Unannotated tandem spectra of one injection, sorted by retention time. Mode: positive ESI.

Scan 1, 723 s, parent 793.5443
1. 157.128  0.060
2. 175.140  0.064
3. 395.255  0.070
4. 424.273  0.070
5. 438.287  0.069
6. 453.293  0.081
7. 467.311  0.075
8. 496.333  0.066
9. 511.338  0.075
10. 525.351  0.072
11. 744.842  0.173
12. 745.182  0.202
13. 745.518  0.111
14. 793.545  1.000

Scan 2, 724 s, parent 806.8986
1. 117.098  1.000
2. 157.129  0.582
3. 175.136  0.619
4. 233.179  0.831
5. 405.246  0.596
6. 409.269  0.793
7. 438.289  0.611
8. 467.311  0.602
9. 475.308  0.570
10. 504.331  0.612
11. 505.336  0.579
12. 533.354  0.605
13. 621.424  0.579
14. 679.461  0.567

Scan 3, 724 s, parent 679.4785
1. 117.097  0.295
2. 409.269  0.450
3. 438.287  0.420
4. 467.311  0.404
5. 496.332  0.375
6. 505.338  0.275
7. 525.352  0.358
8. 525.855  0.337
9. 554.375  0.304
10. 659.442  0.432
11. 659.692  0.660
12. 659.944  0.485
13. 660.190  0.418
14. 677.407  1.000

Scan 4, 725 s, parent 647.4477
1. 117.097  0.322
2. 175.139  0.286
3. 409.267  0.314
4. 424.272  0.322
5. 467.311  0.283
6. 496.325  0.278
7. 519.331  0.257
8. 533.352  0.294
9. 540.857  0.259
10. 563.377  0.281
11. 644.930  0.800
12. 645.184  1.000
13. 645.436  0.896
14. 645.683  0.592

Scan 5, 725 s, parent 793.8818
1. 117.098  0.055
2. 175.138  0.040
3. 409.272  0.046
4. 453.296  0.043
5. 467.311  0.058
6. 482.314  0.051
7. 511.337  0.049
8. 525.351  0.046
9. 540.358  0.042
10. 679.459  0.040
11. 744.846  0.100
12. 745.183  0.101
13. 745.513  0.079
14. 793.880  1.000

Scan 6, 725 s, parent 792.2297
1. 117.097  0.744
2. 175.140  0.597
3. 409.271  0.658
4. 424.274  0.584
5. 438.287  0.488
6. 453.294  0.704
7. 467.311  0.741
8. 482.315  0.594
9. 525.352  0.530
10. 540.359  0.539
11. 737.506  0.522
12. 744.848  0.667
13. 745.177  1.000
14. 745.513  0.728

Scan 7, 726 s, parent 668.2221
1. 117.097  0.389
2. 226.956  0.509
3. 438.290  0.426
4. 467.311  0.483
5. 496.333  0.445
6. 505.332  0.309
7. 525.355  0.394
8. 554.875  0.362
9. 563.363  0.329
10. 621.409  0.354
11. 665.959  0.704
12. 666.207  1.000
13. 666.458  0.833
14. 666.708  0.462

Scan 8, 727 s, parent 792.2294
1. 117.098  0.719
2. 175.138  1.000
3. 424.273  0.508
4. 447.290  0.496
5. 467.312  0.653
6. 482.319  0.561
7. 511.335  0.534
8. 525.354  0.544
9. 540.362  0.586
10. 679.464  0.567
11. 744.845  0.726
12. 745.176  0.709
13. 745.518  0.499
14. 767.513  0.503

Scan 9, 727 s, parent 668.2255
1. 226.956  0.560
2. 380.251  0.369
3. 438.290  0.434
4. 447.286  0.393
5. 467.311  0.469
6. 496.333  0.587
7. 496.831  0.371
8. 505.327  0.393
9. 525.350  0.409
10. 621.414  0.402
11. 665.957  0.792
12. 666.210  1.000
13. 666.456  0.886
14. 666.712  0.467

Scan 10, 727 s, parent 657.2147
1. 233.181  0.642
2. 389.254  0.598
3. 431.283  0.580
4. 438.288  1.000
5. 447.294  0.885
6. 460.301  0.954
7. 467.307  0.824
8. 496.329  0.720
9. 525.354  0.728
10. 541.352  0.645
11. 570.372  0.743
12. 612.420  0.766
13. 621.424  0.582
14. 653.403  0.634

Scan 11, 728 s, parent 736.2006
1. 117.097  1.000
2. 175.139  0.564
3. 233.179  0.422
4. 313.201  0.375
5. 389.252  0.551
6. 409.270  0.570
7. 438.292  0.710
8. 447.296  0.766
9. 467.312  0.556
10. 496.333  0.545
11. 505.338  0.671
12. 525.353  0.385
13. 563.380  0.517
14. 621.421  0.613

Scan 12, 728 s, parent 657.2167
1. 175.139  0.546
2. 380.249  0.674
3. 409.274  0.786
4. 438.292  0.614
5. 453.295  0.559
6. 454.285  0.541
7. 467.312  0.804
8. 496.333  1.000
9. 525.358  0.615
10. 525.853  0.575
11. 547.365  0.474
12. 554.373  0.564
13. 583.396  0.667
14. 653.409  0.522

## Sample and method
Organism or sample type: Mus musculus
MS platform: impact
Run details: material: feces; extract: 50% methanol; treatment: Trypanosoma cruzi infection (CL+Luc); method: LC-MS C18 positive ESI, maXis Impact; latitude and longitude as deposited: 32.84 N, 117.26 W; infection phase: post; health: Chagas disease (infected); time: day 7 post-infection
